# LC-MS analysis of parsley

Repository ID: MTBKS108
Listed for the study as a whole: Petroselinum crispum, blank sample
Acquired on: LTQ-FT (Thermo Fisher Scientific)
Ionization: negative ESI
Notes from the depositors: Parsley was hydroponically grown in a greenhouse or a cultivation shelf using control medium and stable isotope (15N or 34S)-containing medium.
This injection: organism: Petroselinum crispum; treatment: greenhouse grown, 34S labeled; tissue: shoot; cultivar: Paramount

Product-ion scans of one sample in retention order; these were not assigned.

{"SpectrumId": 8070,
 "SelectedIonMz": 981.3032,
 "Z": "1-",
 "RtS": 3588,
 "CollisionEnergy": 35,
 "mz_array": [291.1681, 433.1560, 434.4591, 461.0898, 503.4960, 515.3204, 555.2604, 587.0496, 673.1359, 805.4575, 861.6044, 882.6962, 894.4139, 935.9742, 962.9679],
 "intensity_array": [26, 64, 56, 24, 33, 29, 29, 29, 92, 22, 29, 33, 97, 42, 100]}

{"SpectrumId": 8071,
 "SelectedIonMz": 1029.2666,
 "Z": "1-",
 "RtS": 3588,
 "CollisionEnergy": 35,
 "mz_array": [291.1022, 702.6599, 942.7910, 943.5487, 984.4928, 985.2273],
 "intensity_array": [7, 2, 2, 2, 5, 100]}

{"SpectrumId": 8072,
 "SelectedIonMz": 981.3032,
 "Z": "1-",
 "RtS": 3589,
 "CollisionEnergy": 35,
 "mz_array": [300.2531, 307.0880, 365.1472, 517.1019, 545.2714, 563.1796, 691.5828, 755.4243, 779.3458, 797.3180, 822.1530, 852.2273, 859.4385, 864.2838, 866.8063, 877.2549, 884.4001, 895.3545, 895.9675, 920.3582, 938.6764, 964.2816],
 "intensity_array": [14, 13, 9, 15, 11, 13, 26, 28, 27, 65, 19, 19, 25, 19, 29, 12, 100, 56, 15, 17, 13, 39]}

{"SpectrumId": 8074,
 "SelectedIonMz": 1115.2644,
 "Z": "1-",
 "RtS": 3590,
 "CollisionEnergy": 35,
 "mz_array": [863.0051, 985.1528, 1026.6520, 1027.2582, 1028.8645, 1070.9988],
 "intensity_array": [2, 3, 9, 100, 7, 20]}

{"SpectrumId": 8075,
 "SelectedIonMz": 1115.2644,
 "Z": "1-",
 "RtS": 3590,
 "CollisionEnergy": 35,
 "mz_array": [986.2540, 1027.1057, 1028.1348, 1029.9244, 1070.9810, 1071.9008],
 "intensity_array": [3, 33, 100, 8, 8, 28]}

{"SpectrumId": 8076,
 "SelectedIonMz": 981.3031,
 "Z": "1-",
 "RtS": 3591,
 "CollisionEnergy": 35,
 "mz_array": [526.4755, 546.6784, 563.5457, 565.3118, 601.8821, 662.3044, 723.4994, 761.2782, 779.2966, 797.2206, 819.2979, 834.6050, 862.4099, 877.3666, 884.3599, 895.1088, 895.7124, 896.3407, 938.2108, 949.9039, 959.8235, 964.4203],
 "intensity_array": [74, 20, 19, 27, 36, 25, 45, 19, 41, 87, 70, 61, 19, 49, 22, 32, 73, 29, 23, 22, 100, 100]}

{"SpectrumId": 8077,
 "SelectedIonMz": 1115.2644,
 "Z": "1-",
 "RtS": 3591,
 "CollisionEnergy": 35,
 "mz_array": [1027.1768, 1028.3030, 1029.1882, 1031.0247, 1072.9918],
 "intensity_array": [8, 19, 100, 4, 20]}

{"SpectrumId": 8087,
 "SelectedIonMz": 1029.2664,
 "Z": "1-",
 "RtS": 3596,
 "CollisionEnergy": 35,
 "mz_array": [822.3136, 985.2195, 986.2061],
 "intensity_array": [2, 19, 100]}

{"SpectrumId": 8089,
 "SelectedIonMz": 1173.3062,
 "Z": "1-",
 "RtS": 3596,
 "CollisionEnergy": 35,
 "mz_array": [966.0708, 1088.1039, 1129.4122, 1130.1676],
 "intensity_array": [3, 4, 8, 100]}

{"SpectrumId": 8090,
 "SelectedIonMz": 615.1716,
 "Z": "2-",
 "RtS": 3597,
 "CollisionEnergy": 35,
 "mz_array": [307.1400, 325.2416, 349.2145, 425.2129, 427.2379, 451.1611, 469.1733, 471.1528, 509.2239, 513.2131, 529.0550, 542.2642, 543.2744, 553.2481, 562.2797, 564.1887, 570.6246, 571.3399, 584.2407, 597.3480, 717.2720, 761.0580],
 "intensity_array": [18, 8, 5, 12, 34, 14, 76, 100, 12, 14, 14, 9, 11, 15, 4, 7, 5, 15, 12, 13, 8, 20]}

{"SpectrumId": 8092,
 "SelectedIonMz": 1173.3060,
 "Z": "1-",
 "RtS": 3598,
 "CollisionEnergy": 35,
 "mz_array": [965.2557, 1087.1425, 1129.1300],
 "intensity_array": [3, 3, 100]}

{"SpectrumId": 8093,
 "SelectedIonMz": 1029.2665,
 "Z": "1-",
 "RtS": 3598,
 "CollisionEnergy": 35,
 "mz_array": [865.6691, 986.0378],
 "intensity_array": [2, 100]}

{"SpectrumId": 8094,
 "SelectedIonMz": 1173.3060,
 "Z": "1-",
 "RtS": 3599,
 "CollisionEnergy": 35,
 "mz_array": [966.1317, 1088.5723, 1129.4553, 1130.1650],
 "intensity_array": [3, 2, 11, 100]}

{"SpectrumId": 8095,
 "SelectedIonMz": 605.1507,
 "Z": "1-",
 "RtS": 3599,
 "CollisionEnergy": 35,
 "mz_array": [269.1338, 311.1712, 443.1605, 455.2075, 473.2437, 545.2794, 563.2637],
 "intensity_array": [100, 3, 6, 3, 31, 33, 76]}

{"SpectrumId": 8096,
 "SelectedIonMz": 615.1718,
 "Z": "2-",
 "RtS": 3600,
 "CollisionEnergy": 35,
 "mz_array": [307.0991, 313.3030, 325.1938, 425.1133, 427.2296, 451.2639, 469.1523, 471.2266, 509.3144, 513.3079, 529.0638, 542.2360, 543.2955, 553.2138, 562.6375, 564.1702, 571.2147, 584.2729, 596.7453, 597.3741, 717.3062, 761.1360],
 "intensity_array": [17, 5, 13, 7, 35, 13, 85, 100, 9, 15, 10, 11, 6, 19, 5, 9, 24, 8, 9, 9, 6, 18]}

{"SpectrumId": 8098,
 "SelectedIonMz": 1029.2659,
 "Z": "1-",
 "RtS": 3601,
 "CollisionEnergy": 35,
 "mz_array": [985.1257, 986.2340],
 "intensity_array": [13, 100]}

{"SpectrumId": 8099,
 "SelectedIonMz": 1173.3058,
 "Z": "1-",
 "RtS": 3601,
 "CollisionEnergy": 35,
 "mz_array": [965.0653, 1087.1865, 1129.1499],
 "intensity_array": [2, 3, 100]}

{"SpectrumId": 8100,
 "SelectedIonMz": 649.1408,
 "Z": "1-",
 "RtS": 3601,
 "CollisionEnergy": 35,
 "mz_array": [272.2077, 375.7892, 563.1296, 605.2258, 613.2045, 630.2899, 631.4214],
 "intensity_array": [5, 2, 4, 100, 4, 8, 3]}

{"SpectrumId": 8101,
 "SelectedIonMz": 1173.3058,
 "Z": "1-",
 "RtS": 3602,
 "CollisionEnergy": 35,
 "mz_array": [1088.0049, 1112.1030, 1130.1660],
 "intensity_array": [4, 2, 100]}

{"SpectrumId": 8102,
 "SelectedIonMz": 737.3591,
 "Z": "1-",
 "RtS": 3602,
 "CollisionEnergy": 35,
 "mz_array": [269.1420, 407.0788, 529.1273, 544.9835, 563.1795, 563.8763, 587.2796, 588.2410, 589.1495, 613.1754, 637.7734, 648.0232, 649.0550, 651.5091, 674.9453, 677.1559, 691.3382, 692.3726, 693.4271, 695.3022, 703.7812, 709.4398],
 "intensity_array": [19, 23, 13, 15, 22, 11, 100, 88, 94, 12, 14, 23, 20, 22, 11, 73, 42, 52, 88, 47, 17, 22]}

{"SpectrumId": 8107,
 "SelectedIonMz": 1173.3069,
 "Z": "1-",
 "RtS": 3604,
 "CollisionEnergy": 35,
 "mz_array": [1087.2158, 1129.1716],
 "intensity_array": [4, 100]}

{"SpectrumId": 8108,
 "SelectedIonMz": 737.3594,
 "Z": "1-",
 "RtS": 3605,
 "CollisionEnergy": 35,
 "mz_array": [269.0749, 401.3699, 471.0837, 511.1741, 547.2499, 564.2592, 587.2360, 588.2314, 589.2352, 605.3801, 639.3218, 645.4268, 651.5420, 673.3271, 677.3144, 688.8817, 691.3734, 693.2604, 694.8037, 695.4383, 714.8522, 718.9874],
 "intensity_array": [8, 15, 8, 6, 7, 7, 55, 43, 100, 10, 22, 17, 18, 8, 8, 12, 16, 56, 15, 18, 19, 10]}

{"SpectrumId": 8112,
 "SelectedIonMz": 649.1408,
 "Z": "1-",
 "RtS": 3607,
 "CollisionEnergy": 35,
 "mz_array": [545.2615, 546.7054, 587.2228, 589.2584, 605.1480, 611.0411, 613.1120, 630.0384, 631.3858],
 "intensity_array": [2, 3, 3, 3, 100, 2, 3, 3, 3]}

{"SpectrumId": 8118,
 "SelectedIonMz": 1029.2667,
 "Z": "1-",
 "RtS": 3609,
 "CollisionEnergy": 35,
 "mz_array": [821.1595, 943.3600, 984.5416, 985.1450],
 "intensity_array": [3, 2, 4, 100]}

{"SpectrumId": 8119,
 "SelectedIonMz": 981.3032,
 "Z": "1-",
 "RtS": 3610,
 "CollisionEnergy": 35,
 "mz_array": [305.1271, 363.2328, 469.2194, 471.0502, 545.2756, 545.9836, 563.0962, 569.2928, 593.1147, 605.1947, 631.1705, 673.0742, 711.4637, 787.2441, 789.1760, 819.5460, 835.1661, 883.1328, 913.5088, 921.7435, 935.2502, 963.0491],
 "intensity_array": [22, 40, 42, 47, 40, 40, 25, 60, 36, 24, 78, 57, 38, 37, 22, 38, 75, 51, 72, 32, 42, 100]}

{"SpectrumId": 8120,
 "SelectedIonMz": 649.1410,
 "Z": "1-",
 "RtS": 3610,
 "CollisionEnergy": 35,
 "mz_array": [563.3178, 605.2140, 611.2032, 613.1450, 630.1085, 631.3420],
 "intensity_array": [2, 100, 2, 3, 6, 8]}

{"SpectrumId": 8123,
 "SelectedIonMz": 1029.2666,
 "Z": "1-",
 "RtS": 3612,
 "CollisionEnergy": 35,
 "mz_array": [985.1050, 1011.3533],
 "intensity_array": [100, 3]}

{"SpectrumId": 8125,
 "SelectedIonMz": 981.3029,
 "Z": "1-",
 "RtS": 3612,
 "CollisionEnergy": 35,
 "mz_array": [361.0607, 379.2429, 505.0947, 546.3060, 578.3036, 605.5657, 612.2452, 651.6891, 666.9442, 673.1951, 733.0534, 859.3346, 881.3632, 919.5984, 963.2727],
 "intensity_array": [15, 17, 11, 9, 13, 10, 10, 7, 12, 100, 14, 17, 18, 11, 7]}

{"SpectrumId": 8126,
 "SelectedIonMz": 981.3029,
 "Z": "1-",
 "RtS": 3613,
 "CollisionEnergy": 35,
 "mz_array": [568.2024, 606.2579, 659.1829, 674.0060, 725.9033, 731.4151, 818.5355, 884.3119, 895.5822, 920.4453, 938.3501, 940.4208, 952.5706, 964.8481],
 "intensity_array": [11, 41, 25, 46, 18, 32, 65, 53, 20, 100, 48, 45, 25, 36]}

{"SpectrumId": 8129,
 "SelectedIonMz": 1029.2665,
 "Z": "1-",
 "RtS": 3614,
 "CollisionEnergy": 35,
 "mz_array": [821.0459, 985.1161],
 "intensity_array": [3, 100]}
